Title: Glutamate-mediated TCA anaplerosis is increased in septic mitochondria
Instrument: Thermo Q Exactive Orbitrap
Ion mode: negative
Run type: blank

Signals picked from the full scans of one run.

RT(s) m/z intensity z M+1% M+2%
1527 127.002 1.5e6 - - -
1527 150.002 1.2e6 1 8 -
1527 252.017 6.2e5 1 20 -
1527 313.214 2.2e5 - - -
1527 224.024 2.0e5 - - -
1528 241.107 3.0e6 1 11 -
1528 236.097 1.9e6 - - -
1528 142.021 1.2e6 - - -
1528 140.108 7.2e5 1 9 -
1528 215.129 3.6e5 - - -
1528 380.207 2.3e5 - - -
1529 293.138 4.4e5 - - -
1530 236.097 3.8e6 1 9 4
1531 231.161 1.5e6 1 14 -
1531 267.047 1.9e5 - - -
1531 233.117 6.8e5 1 14 -
1532 173.119 1.8e6 1 8 -
1532 210.146 3.5e5 - - -
1532 100.077 1.8e5 - - -
1532 213.150 3.4e5 - - -
1533 280.193 7.6e5 1 18 -
1534 309.180 3.5e5 - - -
1534 227.177 3.4e6 - - -
1534 507.346 1.5e5 - - -
1535 347.235 2.1e6 1 22 -
1535 158.119 1.4e6 1 11 -
1535 239.141 8.0e5 1 13 -
1535 310.164 3.8e5 1 20 -
1535 184.171 2.2e5 - - -
1535 268.156 1.9e5 - - -
1536 209.096 4.2e5 - - -
1536 258.172 2.3e5 - - -
1537 251.127 1.8e5 - - -
1538 340.250 3.5e6 1 20 2
1539 253.145 5.8e5 1 19 -
1539 256.156 4.5e5 1 14 -
1539 209.155 3.0e5 - - -
1539 312.219 1.7e5 - - -
1539 415.319 3.1e5 1 22 -
1539 153.092 1.5e5 - - -
1540 283.240 8.1e5 1 18 -
1540 225.150 2.0e5 - - -
1540 330.230 4.4e5 1 18 -
1540 224.099 1.7e5 - - -
1541 305.099 2.6e5 - - -
1541 294.245 2.1e5 - - -
1541 199.146 1.8e5 - - -
1541 539.481 1.6e5 - - -
1542 223.096 1.5e6 - - -
1542 359.293 2.2e5 - - -
1542 143.035 1.5e5 - - -
1542 328.214 1.5e5 - - -
1543 214.182 3.0e6 - - -
1543 165.129 2.8e5 - - -
1543 297.256 2.2e5 - - -
1543 282.949 1.6e5 - - -
1543 367.298 1.1e6 1 23 -
1543 183.140 6.6e5 - - -
1543 193.088 4.6e5 - - -
1543 268.229 3.1e5 - - -
1544 239.177 2.4e6 1 16 -
1544 296.185 1.6e5 - - -
1545 455.314 2.4e5 - - -
1545 285.219 2.1e5 - - -
1545 166.088 3.4e5 - - -
1545 522.357 2.0e5 - - -
1545 221.167 1.5e5 - - -
1546 224.130 2.7e5 - - -
1546 254.177 2.2e5 - - -
1546 188.112 2.1e5 - - -
1547 284.188 6.4e5 1 16 -
1547 342.302 1.7e5 - - -
1547 310.164 4.8e5 1 19 -
1547 185.119 4.1e5 - - -
1547 131.072 2.7e5 - - -
1547 236.079 1.9e5 - - -
1549 264.161 1.9e5 - - -
1549 427.020 2.2e5 - - -
1549 324.180 1.8e5 - - -
1551 380.207 5.3e5 1 19 -
1552 195.140 1.7e5 - - -
1552 277.145 4.2e5 1 17 -
1552 252.161 2.8e5 - - -
1552 286.167 1.8e5 - - -
1553 225.112 9.6e5 1 10 -
1553 312.183 3.5e5 - - -
1553 307.115 2.3e5 - - -
1553 207.140 2.1e5 - - -
1553 223.146 1.9e5 - - -
1553 300.183 1.6e5 - - -
1553 304.066 4.8e5 1 15 -
1553 99.009 2.6e5 - - -
1553 180.140 1.6e5 - - -
1554 98.061 1.0e6 - - -
1554 193.091 9.2e5 1 9 -
1554 223.021 3.0e6 - - -
1554 185.044 8.5e5 - - -
1554 281.224 6.3e5 1 16 -
1554 278.141 2.3e5 - - -
1554 237.162 2.0e5 - - -
1555 293.188 1.2e6 1 19 -
1555 252.198 2.8e5 - - -
1555 381.241 1.7e5 - - -
1557 200.946 2.4e5 - - -
1557 198.151 2.3e5 - - -
1557 297.219 2.2e5 - - -
1557 303.194 2.0e5 - - -
1557 207.151 1.6e5 - - -
1557 138.093 1.6e5 - - -
1557 296.188 8.3e5 - - -
1557 270.245 4.0e5 1 17 -
1557 177.093 3.1e5 - - -
1557 371.256 3.1e5 - - -
1557 220.135 2.2e5 - - -
1559 305.083 1.1e6 1 22 -
1560 170.119 1.9e6 1 10 -
1560 222.114 2.7e5 - - -
1560 143.021 2.5e5 - - -
1560 300.219 2.4e5 - - -
1560 184.171 1.8e5 - - -
1560 422.254 1.6e5 - - -
1560 322.165 2.7e6 1 16 -
1560 404.168 7.8e5 1 18 -
1560 314.198 6.5e5 1 19 -
1560 325.214 2.0e5 - - -
1560 366.191 1.5e5 - - -
1561 236.203 1.8e5 - - -
1561 340.214 1.7e5 - - -
1561 638.549 2.3e5 1 42 -
1561 306.027 1.7e5 - - -
1562 209.155 1.8e6 1 14 -
1562 253.145 1.5e6 1 15 -
1562 236.079 3.3e5 - - -
1562 335.149 2.6e5 - - -
1563 188.112 4.2e5 - - -
1563 257.188 3.3e5 - - -
1563 258.172 2.2e5 - - -
1564 316.214 1.7e5 - - -
1564 157.012 1.6e5 - - -
1564 427.356 3.8e5 1 27 -
1564 279.161 3.4e5 1 19 -
1564 367.334 2.7e5 - - -
1566 284.224 1.9e5 - - -
1568 141.020 1.6e5 - - -
1568 191.108 1.5e5 - - -
1568 342.302 3.7e5 1 29 -
1570 286.203 1.5e6 1 17 -
1570 318.230 9.1e5 1 19 -
1570 294.185 4.6e5 1 20 -
1570 272.188 2.2e5 - - -
1570 283.240 9.1e5 1 18 -
1570 359.256 2.7e5 - - -
1571 343.261 1.8e6 1 20 -
1571 339.230 4.7e5 1 18 -
1571 280.160 4.7e5 - - -
1571 298.276 3.2e5 - - -
1571 319.217 3.0e5 - - -
1572 286.167 2.9e5 - - -
1572 241.157 1.5e5 - - -
1574 208.135 6.7e5 1 13 -
1574 209.005 2.3e5 - - -
1574 165.979 1.6e5 - - -
1574 252.074 5.6e5 - - -
1575 145.087 3.5e6 1 8 -
1575 380.207 9.0e5 1 18 -
1575 351.266 2.1e5 - - -
1575 462.210 1.7e5 - - -
1575 278.177 3.3e5 - - -
1575 266.154 2.2e5 - - -
1577 183.140 1.4e6 1 11 -
1577 345.016 6.9e5 - - -
1577 243.125 2.2e5 - - -
1577 251.052 2.2e5 - - -
1578 213.150 7.6e5 - - -
1578 102.056 2.5e5 - - -
1578 315.182 3.8e5 - - -
1579 363.230 2.4e5 - - -
1581 381.238 2.7e5 - - -
1581 325.214 1.8e5 - - -
1581 143.108 2.8e6 1 10 -
1581 282.208 1.1e6 1 18 -
1581 296.188 5.3e5 - - -
1581 225.112 5.1e5 - - -
1581 307.115 1.6e5 - - -
1583 371.256 6.8e5 - - -
1583 136.077 1.8e5 - - -
1583 342.266 1.7e5 - - -
1585 251.214 2.9e5 - - -
1585 279.209 1.7e6 1 17 -
1585 297.048 7.7e5 - - -
1585 383.222 4.7e5 - - -
1585 337.287 4.4e5 1 25 -
1585 215.166 4.2e5 - - -
1585 298.048 1.5e5 - - -
1586 223.182 8.2e5 1 14 -
1586 186.150 3.1e5 - - -
1586 192.140 3.1e5 - - -
1586 324.180 1.7e5 - - -
1587 242.177 1.8e6 1 13 -
1587 445.188 6.3e5 1 26 -
